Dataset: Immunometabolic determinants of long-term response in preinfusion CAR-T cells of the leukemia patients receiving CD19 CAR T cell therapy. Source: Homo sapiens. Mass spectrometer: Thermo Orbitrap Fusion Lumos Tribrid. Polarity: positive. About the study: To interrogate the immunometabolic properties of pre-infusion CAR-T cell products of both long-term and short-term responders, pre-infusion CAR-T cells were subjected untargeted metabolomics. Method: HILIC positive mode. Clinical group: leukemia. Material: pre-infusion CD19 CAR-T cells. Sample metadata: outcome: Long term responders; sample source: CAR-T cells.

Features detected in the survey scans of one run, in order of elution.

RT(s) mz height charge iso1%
406 122.096 8.3e5 - -
406 140.002 6.5e5 - -
406 158.012 1.9e5 - -
406 124.076 1.1e5 - -
406 131.118 1.3e6 - -
406 122.081 4.6e5 - -
406 97.076 4.2e5 - -
406 104.071 3.2e5 - -
406 95.060 2.9e5 - -
406 200.023 1.7e5 - -
406 537.879 1.5e5 - -
407 110.060 2.0e5 - -
407 554.905 1.2e5 - -
407 162.907 1.1e5 - -
407 252.020 2.8e5 - -
408 125.130 3.8e5 - -
408 115.087 7.2e5 - -
408 83.060 6.9e5 - -
408 87.092 4.8e5 - -
408 242.077 3.4e5 - -
408 187.144 3.0e5 - -
408 145.134 2.4e5 - -
408 201.123 2.3e5 - -
408 228.020 2.2e5 - -
408 180.978 1.7e5 - -
408 244.073 1.3e5 - -
409 129.102 3.7e5 - -
409 430.162 3.6e5 1 20
409 334.107 3.1e5 1 16
409 537.166 3.0e5 - -
409 244.954 1.6e5 - -
409 329.168 1.6e5 - -
409 202.048 1.5e5 - -
409 386.124 1.2e5 1 35
409 217.045 1.2e5 - -
410 125.130 7.0e5 - -
410 186.074 5.0e5 1 7
410 79.125 4.6e5 - -
410 317.212 2.1e5 - -
410 399.214 1.1e5 - -
410 87.092 4.9e5 - -
410 210.993 1.2e5 - -
410 83.068 1.2e5 - -
411 359.125 5.0e5 - -
411 182.081 2.7e5 1 20
411 152.047 2.1e5 - -
411 205.068 1.5e5 - -
411 127.133 1.5e5 - -
411 317.033 1.1e5 - -
411 170.081 3.6e5 - -
411 104.071 3.2e5 - -
411 203.220 1.6e5 - -
412 138.091 1.5e5 - -
412 247.094 1.2e5 - -
413 70.065 1.9e5 - -
413 305.084 1.2e6 1 11
413 125.107 2.9e5 - -
413 225.207 2.9e5 - -
413 357.070 2.9e5 - -
413 210.074 2.9e5 - -
413 185.960 2.6e5 - -
413 145.097 2.6e5 - -
413 111.055 2.2e5 - -
413 452.081 1.7e5 - -
413 611.185 1.7e5 - -
413 335.088 1.6e5 - -
413 264.159 1.4e5 - -
413 248.149 1.1e5 - -
414 159.113 1.1e6 1 8
414 148.004 8.4e5 - -
414 316.983 7.4e5 - -
414 536.165 6.0e5 - -
414 113.071 2.8e5 - -
414 379.052 2.7e5 - -
414 295.001 2.2e5 - -
414 254.963 1.1e5 - -
414 115.087 7.5e5 - -
414 329.005 1.3e5 - -
414 151.097 1.3e5 - -
415 140.068 1.4e6 - -
415 252.103 9.8e5 - -
415 202.969 5.2e5 - -
415 242.038 4.9e5 - -
415 314.059 4.7e5 - -
415 128.953 4.0e5 - -
415 217.105 3.6e5 - -
415 232.056 3.5e5 - -
415 224.199 3.2e5 - -
415 214.045 3.1e5 - -
415 501.199 2.2e5 - -
415 329.157 2.2e5 - -
415 173.078 1.6e5 - -
415 267.045 1.4e5 - -
415 284.972 1.6e6 - -
415 415.995 1.1e6 - -
415 497.999 1.1e6 - -
415 498.113 8.4e5 - -
415 580.116 6.6e5 - -
416 580.001 9.6e5 - -
417 104.988 8.7e5 - -
417 410.957 7.8e5 - -
417 246.951 1.5e6 - -
417 268.967 1.0e6 - -
417 328.954 5.2e5 - -
417 82.945 3.7e5 - -
417 162.951 3.3e5 - -
418 284.993 6.6e5 - -
418 654.969 6.6e5 - -
418 625.986 5.6e5 - -
418 736.973 4.9e5 - -
418 492.960 4.7e5 - -
418 133.982 4.1e5 - -
418 108.252 5.9e5 - -
418 87.751 5.5e5 - -
418 135.003 4.2e5 - -
419 679.515 1.5e6 - -
419 572.966 1.3e6 - -
419 664.998 1.3e6 - -
419 84.557 1.2e6 - -
419 582.995 1.1e6 - -
419 75.447 1.0e6 - -
419 161.018 8.5e5 - -
419 108.250 7.4e5 - -
419 87.750 7.1e5 - -
419 128.754 6.8e5 - -
419 93.669 6.7e5 - -
419 128.751 6.3e5 - -
419 80.948 6.4e5 - -
419 268.392 5.5e5 - -
419 270.117 5.3e5 - -
419 267.886 5.2e5 - -
419 149.252 4.1e5 - -
420 747.002 6.2e5 - -
420 667.488 4.9e5 - -
420 93.670 4.2e5 - -
421 172.980 8.2e5 - -
421 104.996 1.1e6 - -
421 269.030 8.1e5 - -
421 201.070 5.3e5 - -
421 556.996 4.4e5 - -
422 297.989 7.7e5 - -
422 104.988 7.7e5 - -
422 120.987 3.3e5 - -
423 789.991 5.2e5 - -
423 666.987 1.0e6 - -
423 625.986 8.0e5 2 52
423 584.984 6.1e5 - -
423 595.975 5.9e5 - -
423 707.989 5.7e5 - -
423 748.990 5.1e5 - -
423 526.988 2.5e5 - -
424 727.957 3.0e5 - -
425 538.969 2.9e5 - -
425 305.084 2.4e5 - -
425 686.956 2.0e5 - -
425 580.116 1.7e5 - -
425 638.999 3.2e5 - -
425 620.972 2.2e5 - -
426 284.972 1.0e6 - -
426 271.973 7.3e5 - -
426 366.975 4.6e5 - -
426 448.979 3.5e5 - -
426 517.982 3.4e5 - -
426 174.014 3.4e5 - -
426 435.979 3.2e5 - -
426 353.976 3.0e5 - -
426 530.981 2.3e5 - -
426 420.024 2.3e5 - -
426 322.970 1.6e5 - -
426 374.963 3.9e5 - -
426 338.020 2.8e5 - -
426 96.044 2.6e5 - -
426 502.026 1.6e5 - -
427 115.087 6.3e5 - -
427 292.960 4.1e5 - -
427 224.199 2.9e5 - -
427 226.988 2.8e5 - -
427 256.017 1.5e5 - -
427 386.124 1.2e5 - -
428 140.068 1.3e6 1 6
428 83.060 5.1e5 - -
428 359.125 3.4e5 - -
428 128.953 2.7e5 - -
428 81.045 2.6e5 - -
428 538.164 2.3e5 - -
428 344.985 2.3e5 - -
428 430.162 2.0e5 - -
428 341.157 1.6e5 - -
428 92.037 1.5e5 - -
428 164.930 1.4e5 - -
428 333.973 1.2e5 - -
428 374.303 1.1e5 - -
428 189.970 1.1e5 - -
428 693.085 3.7e5 - -
428 329.157 2.2e5 - -
428 464.891 1.6e5 - -
429 167.023 1.6e6 - -
429 178.283 4.2e5 - -
429 430.989 2.1e5 - -
429 194.117 1.8e5 - -
429 173.078 1.8e5 - -
429 130.159 4.8e5 - -
429 162.998 4.1e5 - -
429 184.980 4.1e5 - -
429 266.983 3.5e5 - -
429 348.986 2.3e5 - -
430 611.082 6.1e5 - -
430 530.082 2.0e5 1 47
430 449.085 1.8e5 - -
430 775.087 1.7e5 - -
430 512.992 1.1e5 - -
431 74.096 9.3e5 - -
431 369.188 1.1e5 - -
431 488.928 1.1e5 - -
431 115.087 6.6e5 - -
432 529.079 1.0e6 - -
432 217.105 4.2e5 - -
432 145.097 2.2e5 - -
432 707.156 1.4e5 - -
432 625.153 3.7e5 - -
432 465.040 2.1e5 - -
432 612.085 1.1e5 - -
433 197.049 1.2e6 - -
433 219.031 1.0e6 - -
433 301.034 6.4e5 - -
433 479.112 3.2e5 - -
433 383.037 3.1e5 - -
433 123.055 2.6e5 - -
433 457.130 2.6e5 - -
433 561.115 1.3e5 - -
433 118.086 5.8e5 - -
433 83.060 5.6e5 - -
434 285.066 4.9e5 - -
434 87.092 4.4e5 - -
435 450.051 1.1e5 - -
435 97.076 3.4e5 - -
435 341.029 2.5e5 - -
435 262.982 2.0e5 - -
435 423.032 1.3e5 - -
436 118.086 6.7e5 - -
436 387.055 1.3e5 - -
437 95.060 2.5e5 - -
438 124.087 1.4e5 - -
438 74.096 1.2e6 - -
438 113.107 1.1e6 - -
438 130.159 7.2e5 - -
438 115.086 7.2e5 - -
438 80.049 1.7e5 - -
439 131.118 1.1e6 - -
439 126.136 8.4e5 - -
439 80.131 4.5e5 - -
439 679.013 4.1e5 - -
439 516.011 3.0e5 - -
439 117.066 2.7e5 - -
441 477.205 1.6e6 1 18
441 543.150 1.5e6 1 22
441 515.008 1.0e6 - -
441 737.285 3.4e5 1 22
441 759.267 3.2e5 1 34
441 781.248 3.0e5 1 33
441 368.047 2.5e5 - -
441 237.091 2.1e5 - -
441 434.008 2.1e5 - -
441 299.044 1.8e5 - -
441 693.085 1.3e5 - -
441 178.285 1.3e5 - -
442 297.159 1.4e6 1 11
442 118.086 9.2e5 - -
442 122.096 7.1e5 - -
442 117.066 4.4e5 - -
442 597.011 4.3e5 - -
442 129.102 3.5e5 - -
442 277.062 2.9e5 - -
443 245.114 1.3e5 - -
443 124.087 1.2e5 - -
443 267.096 1.1e5 - -
446 87.092 4.6e5 - -
446 83.060 6.0e5 - -
446 127.087 3.0e5 - -
446 96.044 2.8e5 - -
446 100.076 2.1e5 - -
446 326.976 1.5e5 - -
446 462.920 1.1e5 - -
447 110.027 2.9e5 - -
447 153.991 1.6e5 - -
447 267.009 1.2e5 - -
448 302.940 3.2e5 - -
448 97.076 3.3e5 - -
449 124.052 3.5e5 - -
449 433.005 1.4e6 1 12
449 515.008 1.0e6 1 13
449 597.011 4.6e5 - -
449 125.107 2.8e5 - -
449 679.013 2.6e5 - -
449 284.972 2.6e5 - -
449 761.016 1.6e5 - -
449 352.005 1.3e5 - -
449 366.976 1.1e5 - -
450 83.060 5.6e5 - -
450 98.071 2.6e5 - -
450 404.953 1.1e5 - -
451 131.081 1.9e5 - -
451 380.917 1.2e5 - -
452 97.076 3.5e5 - -
452 80.948 1.4e5 - -
454 97.076 3.6e5 1 7
454 515.008 5.1e5 - -
454 99.055 2.1e5 - -
454 679.013 1.6e5 - -
455 433.005 7.9e5 - -
455 351.002 7.2e5 - -
455 597.011 2.7e5 - -
455 284.972 1.4e5 - -
456 87.092 4.3e5 - -
456 122.081 2.0e5 - -
456 134.019 1.6e5 - -
457 90.055 1.6e5 - -
457 147.076 1.3e5 - -
457 98.071 8.9e5 - -
458 83.060 5.7e5 - -
458 122.081 2.4e5 - -
458 132.065 4.3e5 - -
458 95.060 2.5e5 - -
459 74.096 1.5e6 - -
459 80.131 3.3e5 - -
459 81.045 2.8e5 - -
459 164.930 2.5e5 - -
459 146.092 2.1e5 - -
460 188.103 2.0e5 - -
460 124.087 1.6e5 - -
460 132.077 1.2e6 1 4
460 242.115 7.3e5 1 9
460 264.097 2.2e5 - -
461 351.002 3.6e5 - -
461 162.907 1.1e5 - -
464 351.002 7.3e5 - -
464 433.005 4.9e5 - -
464 515.008 3.0e5 - -
464 284.972 2.1e5 - -
465 97.076 3.5e5 - -
466 113.107 1.2e6 - -
466 83.060 5.8e5 1 8
466 87.092 4.3e5 - -
466 142.948 2.8e5 - -
466 125.107 2.6e5 - -
466 264.159 1.5e5 1 19
466 611.185 1.5e5 - -
466 131.162 1.1e5 - -
467 239.044 1.1e5 - -
467 195.080 3.0e5 - -
467 217.062 2.4e5 - -
467 612.182 1.1e5 - -
468 124.087 1.3e5 - -
469 122.096 7.5e5 - -
469 107.967 2.3e5 - -
470 225.208 4.2e5 - -
470 124.052 4.0e5 - -
470 97.076 3.5e5 - -
470 393.054 1.7e5 - -
470 420.073 1.1e5 - -
471 515.007 1.1e6 - -
471 284.972 5.1e5 - -
471 90.055 2.3e5 - -
471 271.973 2.2e5 - -
471 244.954 1.7e5 - -
471 344.985 1.3e5 - -
471 417.098 1.2e5 - -
471 80.131 2.8e5 - -
472 160.133 2.3e5 1 10
472 164.029 1.7e5 - -
473 118.086 1.2e6 - -
473 120.065 4.7e5 - -
473 117.066 2.0e5 - -
473 126.136 5.6e5 - -
474 129.066 2.5e5 - -
474 111.055 2.1e5 - -
474 330.140 7.6e5 - -
474 120.066 5.4e5 - -
474 423.064 4.8e5 - -
474 247.058 3.0e5 - -
474 100.076 2.7e5 - -
474 450.083 2.5e5 - -
474 269.040 2.2e5 - -
474 347.094 1.8e5 - -
474 387.087 1.7e5 - -
474 102.055 1.3e5 - -
474 178.285 1.1e5 - -
475 104.071 3.4e5 - -
475 430.162 1.2e5 - -
475 369.076 1.1e5 - -
476 447.109 2.5e5 - -
476 425.061 1.5e5 1 14
476 351.069 1.3e5 - -
476 101.060 1.1e5 - -
476 90.055 7.2e5 1 4
476 360.150 2.3e5 1 16
477 203.220 1.9e5 - -
477 174.087 1.3e5 - -
477 186.995 6.4e5 - -
477 98.071 4.1e5 - -
